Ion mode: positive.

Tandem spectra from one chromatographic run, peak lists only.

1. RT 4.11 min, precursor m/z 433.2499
{"ions": {"97.0990": 7,"125.0610": 4,"125.0957": 25,"133.0830": 4,"143.1077": 7,"155.1144": 4,"171.1042": 18,"175.1497": 4,"189.1109": 23,"191.1014": 4,"227.1281": 86,"245.1369": 100,"246.1403": 11,"247.1353": 4,"249.1089": 3,"335.2200": 3,"347.2187": 3,"381.2446": 3,"397.2179": 14,"397.2597": 5,"398.2185": 7,"399.2250": 5,"415.2295": 64,"416.2350": 11,"417.2207": 3,"431.1926": 5,"431.2346": 8,"433.2552": 55}}

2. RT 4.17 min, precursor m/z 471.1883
{"ions": {"121.0625": 7,"121.1046": 7,"123.1146": 5,"147.0184": 5,"175.1036": 7,"187.0702": 7,"189.0468": 6,"191.1272": 6,"209.0487": 8,"213.1641": 5,"223.1330": 10,"227.0578": 24,"231.1216": 6,"245.0683": 23,"259.0875": 6,"263.0793": 19,"265.1701": 6,"283.0822": 13,"301.0946": 9,"439.2410": 6,"453.1895": 5,"453.2528": 6,"455.2278": 8,"456.2676": 8,"468.2392": 5,"468.2733": 6,"469.2517": 13,"471.1926": 100}}

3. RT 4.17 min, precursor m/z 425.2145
{"ions": {"103.0764": 5,"123.1131": 4,"128.1028": 7,"139.1124": 5,"161.0983": 8,"177.1043": 6,"184.1060": 6,"185.0626": 5,"203.1809": 4,"205.9670": 5,"211.1019": 6,"215.1415": 5,"222.1656": 4,"227.0548": 5,"237.1119": 6,"261.0894": 4,"268.1251": 6,"273.0685": 5,"289.1826": 5,"340.1740": 7,"353.2049": 8,"361.2931": 5,"391.2605": 6,"405.2602": 5,"407.2322": 5,"422.2661": 8,"423.2335": 13,"425.2144": 100}}

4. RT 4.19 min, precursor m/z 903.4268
{"ions": {"206.0872": 2,"227.0621": 4,"228.1261": 3,"245.0697": 10,"263.0844": 10,"301.0960": 10,"302.0952": 3,"319.1078": 4,"453.1850": 4,"455.2257": 7,"471.1914": 100,"471.2709": 4,"472.1909": 22,"473.1890": 4,"474.1855": 2,"475.1875": 4,"475.2467": 3,"477.2021": 3,"477.2472": 2,"487.1638": 2,"593.3047": 2,"899.5181": 3,"900.4557": 2,"901.4946": 4,"903.4199": 10}}

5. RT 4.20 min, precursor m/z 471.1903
{"ions": {"89.0596": 4,"109.0632": 4,"116.0779": 4,"125.0942": 3,"171.0348": 4,"172.0994": 3,"209.0451": 4,"211.1284": 4,"213.1146": 7,"227.0617": 10,"227.1316": 7,"245.0695": 7,"261.1594": 3,"263.0833": 11,"299.1506": 6,"301.0999": 4,"367.6545": 3,"374.1636": 4,"406.1686": 3,"419.2750": 3,"435.2797": 3,"437.2614": 6,"455.1927": 4,"455.2270": 8,"468.2463": 5,"469.1952": 5,"469.2386": 8,"471.1908": 100}}

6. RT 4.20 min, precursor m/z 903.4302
{"ions": {"89.0630": 3,"227.0584": 5,"227.1335": 4,"245.0684": 8,"245.1406": 4,"263.0822": 4,"283.0872": 3,"301.0976": 13,"319.1059": 5,"351.2332": 3,"373.1099": 3,"394.1802": 2,"455.2293": 11,"456.2343": 3,"456.2987": 2,"467.2980": 3,"471.1921": 100,"472.1922": 15,"473.1870": 3,"473.2169": 3,"475.1901": 3,"489.2196": 3,"549.3635": 2,"633.6666": 3,"899.5355": 3,"901.5239": 5,"901.5849": 3,"903.4202": 5}}

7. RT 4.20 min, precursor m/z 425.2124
{"ions": {"97.0610": 4,"130.0934": 4,"146.9810": 4,"147.1160": 4,"155.0763": 4,"156.0101": 8,"157.0952": 4,"185.0587": 4,"211.0927": 9,"215.1277": 4,"223.1290": 5,"249.1256": 4,"267.1596": 4,"267.2009": 4,"268.1125": 5,"269.1395": 4,"270.1979": 4,"273.1143": 6,"285.0218": 19,"289.1393": 4,"329.1301": 5,"360.1823": 5,"387.2125": 4,"409.2203": 5,"423.1181": 12,"423.1900": 6,"423.2389": 14,"425.2143": 100}}

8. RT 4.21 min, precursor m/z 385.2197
{"ions": {"83.0822": 12,"109.1022": 11,"123.0387": 13,"131.0927": 11,"137.0951": 14,"149.0672": 9,"153.0908": 12,"155.1091": 10,"158.0560": 24,"165.1241": 9,"166.0578": 9,"179.0722": 10,"199.0746": 9,"227.1050": 13,"227.1293": 18,"227.1631": 9,"245.0716": 18,"315.1667": 18,"350.2137": 13,"352.1745": 10,"366.3106": 14,"367.2075": 12,"368.6521": 9,"377.0312": 9,"383.1898": 21,"383.2383": 14,"383.2765": 10,"385.2238": 100}}

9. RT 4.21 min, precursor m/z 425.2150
{"ions": {"95.0482": 8,"96.0885": 5,"107.0884": 7,"109.0626": 6,"133.1040": 5,"149.0947": 6,"167.1128": 5,"207.1306": 5,"235.1291": 9,"239.1269": 5,"267.1334": 5,"269.1673": 5,"273.1051": 6,"288.1043": 5,"297.1407": 6,"339.2308": 6,"367.1860": 5,"387.1447": 5,"387.2480": 5,"389.1058": 5,"389.2742": 5,"392.1850": 5,"399.1886": 5,"405.2854": 6,"409.2199": 7,"423.1280": 9,"423.2386": 28,"425.2165": 100}}

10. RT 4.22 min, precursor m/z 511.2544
{"ions": {"89.0610": 26,"123.1178": 33,"133.0853": 35,"145.1008": 42,"153.0958": 23,"165.0902": 71,"192.0533": 22,"195.1085": 28,"233.0817": 23,"235.1473": 22,"269.1681": 23,"271.1523": 22,"319.0950": 24,"321.1642": 31,"322.1550": 22,"323.1597": 31,"353.1642": 31,"388.1872": 24,"405.2189": 23,"451.2568": 30,"471.1971": 32,"477.2226": 26,"477.3178": 24,"491.3048": 31,"508.2576": 27,"508.2908": 24,"509.1872": 27,"509.2643": 100}}

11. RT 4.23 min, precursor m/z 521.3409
{"ions": {"89.0612": 8,"100.0513": 9,"123.0432": 18,"127.1095": 8,"137.0979": 10,"153.0922": 8,"161.0764": 7,"173.1244": 9,"180.8824": 9,"184.0711": 10,"193.1179": 9,"205.7917": 9,"221.1460": 7,"231.1308": 8,"234.0992": 8,"245.1546": 8,"335.1801": 10,"363.2158": 10,"373.1883": 11,"419.9723": 8,"446.1330": 7,"501.2450": 8,"501.2761": 9,"502.3138": 8,"518.3024": 14,"518.8034": 10,"519.2969": 94,"519.3261": 100}}

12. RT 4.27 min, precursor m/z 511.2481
{"ions": {"81.0726": 7,"101.0599": 7,"109.0747": 9,"153.0869": 8,"209.1584": 10,"213.0991": 7,"219.0485": 8,"221.1151": 8,"273.1729": 8,"275.1832": 8,"303.1629": 9,"304.1180": 9,"325.1791": 8,"329.2308": 8,"353.1317": 8,"356.2015": 7,"385.1849": 8,"393.2025": 8,"449.2660": 7,"451.2741": 8,"456.3104": 11,"457.2907": 7,"491.2798": 8,"493.2755": 10,"508.2614": 8,"509.2447": 23,"509.2953": 28,"511.2505": 100}}

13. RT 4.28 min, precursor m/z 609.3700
{"ions": {"102.0646": 24,"133.0840": 36,"139.1108": 15,"147.1026": 14,"189.0538": 15,"246.0934": 13,"267.1646": 12,"281.1232": 12,"297.1524": 22,"319.7048": 14,"335.1758": 15,"345.1720": 13,"351.2221": 15,"352.2098": 21,"369.1851": 14,"401.2196": 15,"417.2523": 21,"451.2367": 14,"469.2914": 21,"509.2749": 12,"567.2768": 14,"583.3789": 13,"593.3309": 15,"606.3176": 23,"606.3589": 16,"606.8547": 28,"607.3054": 69,"607.3504": 100}}

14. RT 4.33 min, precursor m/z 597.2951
{"ions": {"116.0520": 12,"133.0841": 13,"134.0984": 11,"175.1129": 14,"191.1334": 16,"205.1487": 11,"215.1376": 14,"227.1132": 15,"234.0833": 12,"265.1422": 14,"265.1785": 11,"308.1831": 12,"342.2274": 11,"347.1954": 17,"363.1847": 11,"378.1864": 14,"414.2637": 14,"423.1906": 12,"437.2465": 14,"538.2989": 12,"541.3086": 14,"593.3290": 12,"594.3359": 45,"594.3915": 16,"595.2658": 16,"595.3473": 73,"595.6913": 12,"597.2878": 100}}

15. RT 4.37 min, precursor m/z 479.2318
{"ions": {"102.0673": 11,"111.0784": 9,"119.0118": 10,"123.0366": 8,"133.0891": 13,"151.0605": 10,"167.1035": 9,"189.0397": 17,"189.1205": 9,"197.1528": 9,"205.1186": 10,"210.1172": 12,"267.1221": 15,"323.1825": 12,"325.1673": 13,"326.1862": 12,"382.1753": 10,"401.2352": 9,"402.2120": 9,"425.2209": 10,"445.2948": 12,"446.2995": 11,"463.3409": 10,"476.2643": 10,"476.3050": 9,"477.2516": 64,"477.3289": 19,"479.2283": 100}}

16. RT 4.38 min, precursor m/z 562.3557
{"ions": {"113.0965": 47,"153.0887": 73,"169.0924": 54,"189.1154": 62,"191.1274": 74,"197.0661": 49,"227.1303": 82,"239.1507": 54,"239.1798": 42,"259.1020": 69,"267.1320": 83,"287.2012": 47,"293.1762": 46,"321.1692": 46,"351.2283": 47,"363.2234": 51,"379.2039": 45,"409.6752": 46,"420.2241": 45,"507.2655": 49,"543.2550": 55,"545.3369": 44,"547.2752": 47,"547.3391": 45,"559.3294": 64,"560.2883": 100,"560.3353": 55,"560.6499": 73}}

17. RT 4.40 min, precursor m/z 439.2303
{"ions": {"116.9844": 5,"130.0671": 5,"177.9995": 5,"191.1158": 5,"211.0983": 5,"213.1106": 7,"217.1402": 10,"260.1579": 5,"261.1443": 7,"266.1312": 6,"276.1564": 6,"293.1819": 6,"297.1882": 5,"312.1348": 7,"319.1921": 5,"335.1393": 5,"365.1489": 7,"375.1739": 5,"387.2468": 5,"393.1926": 6,"394.9548": 5,"419.2464": 7,"423.2652": 6,"436.2885": 9,"437.0578": 6,"437.2524": 35,"437.2843": 19,"439.2294": 100}}

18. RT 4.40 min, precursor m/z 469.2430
{"ions": {"97.0647": 9,"113.0293": 12,"115.0647": 9,"123.0406": 14,"126.1312": 9,"163.0818": 10,"165.0915": 11,"168.0900": 8,"186.0907": 17,"206.0971": 10,"227.1104": 12,"234.1172": 8,"244.1105": 8,"245.1257": 10,"261.1096": 9,"283.1559": 10,"309.2249": 10,"371.1427": 9,"374.0885": 12,"376.7548": 9,"402.2451": 14,"413.2139": 9,"449.2535": 15,"466.2489": 16,"466.2949": 9,"467.2601": 17,"467.7390": 9,"469.2389": 100}}

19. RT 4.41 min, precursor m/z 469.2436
{"ions": {"85.0647": 6,"111.0390": 5,"133.1067": 5,"143.0806": 5,"151.1097": 4,"153.0923": 4,"163.1082": 9,"180.1112": 4,"182.0491": 4,"191.0900": 5,"213.1408": 4,"215.1254": 4,"225.1174": 7,"227.1209": 6,"227.1402": 5,"231.1572": 5,"247.1373": 5,"265.1444": 4,"269.1672": 4,"343.1373": 4,"389.1577": 4,"415.2312": 8,"433.2603": 7,"451.2906": 8,"466.2532": 7,"467.2250": 6,"467.2626": 12,"469.2378": 100}}

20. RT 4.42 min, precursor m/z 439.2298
{"ions": {"97.0709": 9,"123.0855": 7,"153.0496": 6,"160.9903": 5,"181.0894": 9,"190.0913": 6,"193.1708": 5,"197.1024": 6,"249.1123": 6,"257.1702": 5,"268.0900": 6,"280.1714": 8,"283.1751": 8,"294.1077": 5,"304.1370": 5,"309.6759": 6,"312.1244": 6,"317.2446": 6,"317.6879": 5,"360.2467": 7,"419.2316": 6,"424.1437": 6,"436.2744": 14,"436.3177": 5,"436.7311": 5,"437.2237": 29,"437.2735": 16,"439.2271": 100}}

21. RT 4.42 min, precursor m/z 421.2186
{"ions": {"101.0590": 16,"147.0784": 12,"151.1140": 11,"166.1233": 10,"169.1162": 14,"184.0709": 9,"187.1179": 10,"189.0917": 12,"199.1046": 9,"203.0939": 10,"211.0911": 28,"212.0880": 11,"215.1247": 10,"232.1245": 10,"233.1139": 36,"257.0586": 12,"305.1721": 13,"319.1664": 11,"331.1240": 10,"340.1895": 13,"348.1882": 10,"352.1525": 16,"365.2035": 18,"368.6544": 11,"376.1942": 11,"385.2345": 17,"391.0215": 13,"419.2407": 100}}

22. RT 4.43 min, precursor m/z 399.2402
{"ions": {"95.0485": 13,"141.0683": 11,"146.0555": 10,"155.0837": 14,"174.1243": 11,"175.0930": 12,"175.1088": 15,"189.1127": 22,"193.1217": 26,"208.9630": 10,"209.0432": 14,"211.1348": 35,"213.0476": 11,"219.0968": 22,"227.1238": 24,"252.1061": 14,"256.1049": 10,"282.1205": 11,"294.3671": 17,"309.1829": 12,"346.9897": 11,"363.2132": 11,"367.0026": 15,"379.2567": 10,"392.7517": 11,"397.2103": 20,"397.2684": 11,"399.2395": 100}}

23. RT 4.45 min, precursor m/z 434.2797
{"ions": {"135.1109": 53,"139.0423": 30,"161.1463": 37,"163.0777": 30,"163.1536": 40,"190.1342": 54,"194.0613": 32,"207.1020": 44,"227.1288": 58,"228.1270": 30,"229.1419": 52,"239.0529": 28,"261.0971": 32,"272.0685": 35,"283.1400": 32,"300.0854": 34,"329.1083": 29,"335.1766": 100,"342.1461": 31,"363.1199": 29,"377.2309": 34,"389.2316": 30,"396.2401": 32,"399.2430": 59,"416.2128": 34,"416.2457": 33,"417.2730": 56,"432.2412": 53}}

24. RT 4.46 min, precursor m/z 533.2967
{"ions": {"89.0591": 31,"141.0860": 30,"143.1094": 32,"176.0753": 32,"227.1247": 26,"229.1480": 25,"231.1220": 32,"233.1345": 34,"257.1447": 27,"259.2010": 29,"307.1894": 30,"341.1935": 43,"359.2470": 29,"360.2066": 26,"367.2010": 27,"401.1925": 30,"419.2195": 25,"419.2431": 45,"435.2461": 30,"476.2925": 25,"496.3314": 41,"499.2178": 29,"515.2908": 26,"530.3510": 33,"531.1898": 25,"531.2510": 72,"531.2885": 100,"531.3725": 34}}

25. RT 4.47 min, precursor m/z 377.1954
{"ions": {"124.0868": 9,"129.0658": 6,"130.9983": 8,"149.0966": 10,"149.1330": 6,"152.1093": 6,"156.9984": 6,"179.1129": 7,"189.0261": 6,"189.0893": 8,"195.1455": 7,"200.0109": 6,"209.1524": 9,"215.1197": 6,"245.0846": 8,"253.1672": 6,"282.1602": 7,"294.1306": 7,"295.1305": 6,"296.1409": 10,"307.1739": 6,"311.9310": 9,"313.1176": 8,"359.2621": 10,"361.2453": 8,"367.0087": 9,"375.1833": 15,"377.1952": 100}}

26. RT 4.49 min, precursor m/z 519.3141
{"ions": {"80.0515": 18,"81.0707": 18,"97.1018": 18,"125.0929": 25,"133.0836": 21,"165.1307": 20,"171.1060": 37,"217.1421": 24,"227.1222": 20,"245.1671": 21,"269.1542": 18,"277.1738": 23,"305.1769": 19,"313.1399": 22,"343.2032": 19,"345.2280": 52,"355.2114": 19,"363.2195": 26,"373.2184": 44,"374.2269": 19,"387.2327": 24,"483.7487": 20,"499.3097": 23,"501.3048": 50,"502.3056": 24,"503.3442": 18,"516.3068": 19,"517.3119": 100}}

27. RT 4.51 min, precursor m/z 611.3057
{"ions": {"89.0590": 7,"97.0278": 7,"102.0655": 7,"123.0784": 7,"162.1019": 10,"213.0812": 12,"223.1300": 7,"238.0701": 7,"278.0703": 8,"283.1555": 9,"312.1867": 8,"336.1355": 8,"353.1111": 8,"409.2106": 7,"419.2006": 7,"425.2386": 9,"437.2203": 16,"453.2127": 9,"493.2772": 8,"495.2752": 7,"592.2976": 7,"602.9967": 7,"608.2994": 15,"608.3553": 14,"609.2802": 14,"609.3125": 15,"609.3716": 12,"611.3110": 100}}

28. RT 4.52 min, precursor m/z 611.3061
{"ions": {"89.0562": 8,"133.0885": 8,"143.1035": 8,"155.1049": 6,"161.0927": 5,"177.1121": 8,"180.1143": 5,"191.1288": 5,"251.1604": 5,"301.1609": 8,"305.2434": 6,"312.9855": 5,"351.2451": 7,"367.2025": 6,"421.9710": 7,"423.1984": 6,"437.2119": 5,"438.2104": 6,"449.2837": 5,"455.2177": 6,"473.2620": 5,"539.2429": 10,"587.3421": 6,"594.3654": 8,"608.3170": 16,"608.3613": 11,"609.3293": 32,"611.3063": 100}}

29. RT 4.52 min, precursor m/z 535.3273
{"ions": {"118.0923": 13,"119.0881": 11,"125.0984": 13,"151.0815": 14,"164.1454": 13,"177.1116": 12,"207.1000": 12,"225.0555": 12,"226.0948": 12,"229.0959": 10,"249.1438": 11,"261.0500": 10,"281.1810": 12,"307.1607": 18,"333.1650": 11,"333.2010": 11,"333.7007": 11,"335.1748": 16,"378.1932": 10,"419.2419": 23,"437.2689": 10,"461.2519": 10,"477.2803": 10,"481.3026": 10,"515.3063": 16,"517.3312": 16,"533.3079": 100,"535.3261": 95}}

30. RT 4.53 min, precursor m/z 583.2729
{"ions": {"113.0608": 9,"133.0855": 12,"164.9639": 8,"166.0928": 11,"201.1094": 8,"205.1441": 9,"207.1084": 7,"209.0433": 7,"211.0750": 8,"212.0235": 7,"227.1311": 12,"245.1329": 13,"298.1043": 7,"323.8675": 8,"371.1716": 8,"395.1663": 12,"409.1806": 19,"423.1909": 8,"437.2143": 7,"547.2910": 7,"549.3392": 8,"580.0155": 7,"580.2721": 8,"580.3427": 22,"581.2893": 20,"581.3405": 16,"581.4172": 7,"583.2744": 100}}

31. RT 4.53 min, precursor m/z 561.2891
{"ions": {"89.0611": 23,"119.0801": 18,"165.1265": 18,"171.0944": 17,"199.0922": 16,"213.1121": 31,"216.1349": 17,"227.1275": 100,"228.1263": 17,"231.1474": 15,"245.1352": 24,"263.1251": 21,"327.8473": 15,"331.2894": 17,"352.2093": 20,"371.1491": 15,"387.2056": 31,"388.1908": 17,"389.2085": 17,"399.2198": 17,"401.2133": 21,"407.1778": 19,"429.2657": 26,"442.1882": 18,"525.2789": 20,"541.2830": 23,"543.2894": 49,"559.3181": 55}}

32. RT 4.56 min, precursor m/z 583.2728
{"ions": {"99.0420": 9,"133.0845": 8,"173.1118": 7,"177.1144": 13,"179.1081": 8,"180.1103": 7,"189.1176": 8,"235.1432": 11,"245.1399": 9,"265.1400": 8,"274.1606": 9,"290.1826": 11,"310.0498": 8,"324.1920": 8,"343.1904": 9,"353.2216": 8,"374.2072": 7,"381.2108": 7,"391.0768": 7,"395.1697": 11,"409.1794": 7,"437.2135": 8,"579.8575": 10,"580.3530": 34,"581.2927": 32,"581.3220": 31,"581.3646": 21,"583.2701": 100}}

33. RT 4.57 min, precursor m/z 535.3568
{"ions": {"85.0643": 7,"131.0840": 10,"143.0826": 8,"147.0806": 7,"155.1089": 7,"188.1075": 7,"189.1071": 6,"205.1416": 8,"239.1615": 7,"240.1318": 7,"251.0703": 8,"273.1585": 7,"273.9346": 7,"325.1545": 7,"333.2059": 8,"359.2250": 7,"360.9536": 10,"375.2098": 10,"419.2337": 7,"421.3490": 6,"461.2507": 7,"467.2958": 9,"473.2369": 8,"505.0605": 7,"515.2886": 9,"532.2962": 16,"533.3054": 100,"533.3785": 10}}

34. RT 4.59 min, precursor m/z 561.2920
{"ions": {"83.0839": 21,"123.0834": 21,"125.0963": 27,"128.0605": 19,"133.0884": 23,"153.0918": 21,"183.1122": 21,"185.0822": 26,"199.1241": 24,"227.1256": 77,"245.1394": 24,"266.8344": 27,"373.1839": 22,"397.2174": 31,"398.2254": 20,"401.2276": 40,"415.2422": 79,"416.2436": 24,"445.2415": 22,"463.2709": 21,"525.2786": 65,"529.3087": 22,"541.2670": 27,"541.3300": 46,"543.2882": 33,"545.3049": 25,"559.2759": 44,"559.3242": 100}}

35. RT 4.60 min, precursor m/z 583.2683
{"ions": {"133.0854": 7,"165.1254": 6,"177.1138": 6,"179.0725": 6,"218.1618": 7,"225.1118": 6,"227.0562": 5,"318.0925": 5,"334.1974": 6,"357.2437": 6,"377.1762": 6,"385.2375": 7,"395.1689": 7,"412.1954": 7,"424.2115": 6,"425.2542": 5,"438.2542": 16,"459.2565": 8,"493.2362": 6,"551.3519": 5,"562.3716": 7,"563.4099": 6,"578.3286": 6,"579.8674": 7,"580.3444": 23,"581.2951": 24,"581.3192": 22,"583.2734": 100}}

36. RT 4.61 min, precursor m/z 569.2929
{"ions": {"133.0835": 6,"151.1195": 3,"171.1138": 4,"178.1145": 5,"195.1080": 3,"198.1315": 4,"223.1290": 3,"254.0667": 3,"334.2015": 4,"353.2343": 4,"359.2073": 3,"381.1932": 3,"395.1967": 6,"396.2098": 3,"415.2345": 4,"439.2778": 3,"459.2776": 4,"480.2766": 3,"537.3416": 5,"549.3227": 4,"553.3018": 5,"553.3305": 5,"565.3583": 3,"566.2685": 4,"566.3723": 11,"566.4603": 5,"567.3205": 16,"569.2908": 100}}

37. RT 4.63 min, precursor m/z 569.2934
{"ions": {"126.0967": 4,"137.1313": 3,"177.1155": 3,"197.1196": 3,"204.1425": 3,"211.0936": 4,"213.1132": 3,"233.1058": 3,"237.1170": 4,"267.1246": 4,"267.1674": 3,"291.1950": 3,"320.6714": 3,"351.1779": 3,"381.1863": 6,"385.1818": 3,"387.2383": 3,"409.2168": 5,"415.2370": 3,"430.2261": 3,"477.2558": 3,"549.2952": 3,"565.9198": 3,"566.3320": 5,"566.3706": 6,"567.2674": 5,"567.3213": 16,"569.2938": 100}}

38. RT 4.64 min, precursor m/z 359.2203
{"ions": {"83.0470": 8,"107.0865": 8,"121.1003": 7,"127.0707": 9,"135.0814": 10,"144.0800": 7,"163.1079": 6,"165.1293": 6,"167.1076": 9,"173.1157": 7,"187.0744": 8,"187.1483": 9,"189.1187": 8,"203.0404": 7,"209.1341": 7,"210.1108": 9,"215.1052": 7,"227.0544": 6,"228.0598": 9,"243.0879": 8,"244.1380": 7,"249.0529": 7,"267.1005": 6,"332.1595": 16,"342.2437": 7,"342.3269": 9,"357.2596": 12,"359.2156": 100}}

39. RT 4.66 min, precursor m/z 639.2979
{"ions": {"89.0580": 14,"115.0762": 12,"124.0845": 9,"125.1007": 10,"133.0873": 15,"137.0567": 9,"157.1023": 8,"265.1439": 9,"269.0909": 11,"279.1920": 9,"301.1022": 10,"319.0893": 10,"323.2105": 9,"333.1008": 10,"351.2036": 9,"397.2144": 9,"417.2068": 10,"435.1960": 9,"437.2163": 9,"451.1972": 15,"487.2256": 9,"635.3646": 15,"636.2978": 10,"636.3383": 15,"636.3947": 15,"637.3110": 27,"637.3547": 27,"639.3020": 100}}

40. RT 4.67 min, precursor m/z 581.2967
{"ions": {"89.0583": 16,"97.0626": 11,"102.0461": 11,"123.0399": 14,"133.0896": 14,"177.1099": 16,"185.0881": 10,"200.1419": 10,"202.1172": 13,"213.1647": 10,"220.1424": 10,"239.1573": 11,"255.1244": 10,"337.2054": 17,"363.2077": 11,"373.2142": 10,"388.2482": 12,"395.2641": 11,"397.0644": 12,"437.2550": 13,"438.1817": 10,"523.3289": 10,"549.2427": 10,"578.2825": 12,"578.3477": 34,"579.3447": 100,"579.3859": 25,"579.5892": 10}}

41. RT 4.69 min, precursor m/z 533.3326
{"ions": {"83.0852": 22,"125.0940": 64,"133.0878": 35,"171.1001": 46,"217.1463": 25,"227.1266": 27,"231.1218": 37,"245.1427": 48,"315.1761": 19,"333.1654": 19,"345.2301": 62,"355.2140": 47,"356.2184": 25,"359.2397": 33,"369.2209": 19,"373.2202": 100,"374.2341": 28,"387.2382": 95,"388.2422": 26,"393.2182": 19,"497.3082": 31,"499.3142": 21,"515.3173": 87,"516.3265": 63,"517.3172": 25,"518.3221": 36,"531.3018": 78,"531.3602": 60}}

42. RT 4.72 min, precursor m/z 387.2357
{"ions": {"95.0843": 6,"100.0425": 6,"115.0856": 11,"132.0740": 8,"143.1162": 7,"145.9844": 11,"147.1192": 7,"153.1244": 7,"157.0932": 6,"161.1356": 7,"176.1482": 7,"184.9777": 6,"201.0888": 6,"227.1099": 7,"234.1390": 7,"235.2091": 7,"245.0783": 6,"253.7517": 8,"257.1875": 6,"258.1066": 7,"259.2062": 7,"277.0960": 6,"351.1429": 7,"369.2303": 11,"385.2257": 7,"385.2639": 6,"385.2872": 7,"387.2354": 100}}

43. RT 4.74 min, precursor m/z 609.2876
{"ions": {"87.0419": 7,"101.0795": 6,"131.0870": 7,"135.0850": 5,"145.1094": 6,"171.1041": 7,"197.1244": 7,"209.0784": 12,"245.0706": 6,"245.1378": 13,"263.0714": 6,"277.0903": 7,"292.1628": 6,"298.1733": 6,"383.1876": 5,"387.2398": 7,"415.2304": 6,"421.1987": 8,"423.2069": 6,"425.1498": 6,"439.1632": 6,"443.1572": 8,"457.1722": 13,"606.3344": 7,"606.4025": 7,"607.3171": 17,"607.3577": 21,"609.2913": 100}}

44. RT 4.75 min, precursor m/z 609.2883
{"ions": {"119.0840": 10,"133.0848": 13,"135.0793": 10,"137.0635": 8,"173.1157": 8,"177.0875": 9,"177.1076": 11,"209.0495": 11,"211.0924": 7,"227.1263": 16,"245.0721": 7,"249.0917": 9,"293.1438": 7,"351.2029": 7,"367.2141": 7,"401.2124": 7,"403.2450": 8,"422.1794": 9,"423.2000": 15,"435.2029": 13,"436.1965": 8,"470.2855": 7,"529.5469": 7,"561.3093": 7,"606.3400": 22,"607.2772": 13,"607.3719": 14,"609.2856": 100}}

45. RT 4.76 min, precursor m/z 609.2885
{"ions": {"89.0599": 7,"115.0719": 6,"125.0938": 3,"133.0836": 11,"145.1034": 2,"173.1198": 4,"174.1245": 3,"188.1064": 2,"207.1268": 4,"209.0399": 3,"209.0828": 4,"231.1586": 3,"245.0824": 2,"267.1559": 3,"306.1334": 3,"308.1365": 2,"309.2071": 5,"421.1771": 5,"435.2101": 4,"539.2904": 3,"591.3565": 3,"596.3441": 3,"606.2808": 3,"606.3457": 6,"606.4064": 3,"607.3036": 14,"607.3541": 12,"609.2886": 100}}

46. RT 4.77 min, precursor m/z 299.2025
{"ions": {"83.0832": 6,"86.0304": 6,"99.0786": 6,"121.1031": 17,"122.1019": 7,"133.0696": 17,"135.0801": 8,"145.0999": 15,"153.0920": 15,"165.0707": 7,"169.1154": 6,"177.1671": 8,"180.0717": 7,"182.1084": 6,"185.0464": 7,"185.1206": 8,"199.0234": 10,"208.1116": 6,"211.1676": 6,"241.1303": 7,"253.1933": 9,"260.8794": 7,"262.2324": 7,"267.1936": 7,"279.1967": 9,"287.0449": 9,"291.1534": 7,"299.1995": 100}}

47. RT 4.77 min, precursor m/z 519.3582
{"ions": {"115.0755": 14,"122.0650": 13,"125.0951": 28,"161.0426": 14,"165.0933": 27,"187.1116": 14,"217.1417": 19,"259.0939": 17,"285.2215": 13,"291.1988": 17,"307.2050": 14,"316.1862": 15,"317.2657": 18,"359.2235": 33,"360.2456": 19,"373.1354": 14,"385.1897": 14,"461.1844": 17,"461.2927": 19,"483.3291": 18,"501.3300": 25,"503.2824": 17,"505.2394": 18,"514.7401": 18,"516.2126": 13,"516.2606": 15,"517.2818": 77,"517.3139": 100}}

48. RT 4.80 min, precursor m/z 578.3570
{"ions": {"89.0577": 44,"133.0877": 38,"139.0759": 38,"151.0753": 25,"153.0817": 28,"171.1029": 33,"177.1167": 36,"189.1080": 25,"203.1279": 21,"213.1158": 38,"227.1297": 33,"234.1570": 22,"241.1426": 24,"245.1378": 43,"327.1638": 28,"355.2051": 38,"361.2010": 29,"373.2178": 75,"387.2372": 30,"395.2044": 47,"401.2134": 48,"421.2338": 29,"525.3042": 41,"543.3148": 100,"544.3170": 30,"561.3143": 26,"575.3184": 72,"576.3265": 44}}

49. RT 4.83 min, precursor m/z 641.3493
{"ions": {"89.0583": 18,"115.0740": 13,"130.0955": 14,"153.1030": 10,"155.1030": 13,"157.0843": 15,"177.1174": 19,"221.1359": 10,"245.0731": 15,"283.1755": 15,"333.1962": 13,"336.1753": 10,"349.1639": 12,"435.1765": 12,"437.2147": 17,"439.2376": 19,"451.2442": 11,"453.2386": 40,"455.2248": 10,"468.7877": 10,"475.2722": 14,"533.3154": 10,"567.2792": 16,"626.3351": 14,"638.3526": 14,"639.3340": 52,"639.3935": 16,"641.3521": 100}}

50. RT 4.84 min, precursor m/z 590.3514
{"ions": {"87.0415": 33,"123.0780": 37,"133.0862": 77,"168.1145": 35,"177.1216": 54,"197.0583": 30,"209.0730": 32,"227.1305": 84,"295.1815": 34,"317.1703": 44,"319.2085": 34,"333.1671": 41,"403.2442": 30,"409.2231": 31,"413.2143": 36,"417.2350": 31,"551.2846": 62,"555.2708": 52,"555.3139": 100,"570.2881": 33,"573.3267": 56,"573.3762": 35,"587.3073": 32,"587.3900": 44,"588.3231": 56,"588.3607": 39,"588.6024": 31,"590.3464": 55}}

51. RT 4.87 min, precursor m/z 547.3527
{"ions": {"97.1031": 10,"115.0747": 12,"125.0949": 26,"126.0955": 10,"163.0712": 9,"189.1091": 24,"191.1218": 10,"217.1428": 13,"227.1248": 15,"245.1400": 17,"293.2122": 9,"329.1662": 11,"347.2217": 12,"359.2425": 37,"369.2262": 24,"370.2277": 9,"371.2201": 9,"385.2346": 10,"387.2363": 100,"388.2389": 19,"409.2143": 9,"511.3204": 12,"512.3299": 9,"527.3125": 12,"529.3350": 89,"530.3458": 22,"545.2686": 15,"545.3333": 50}}
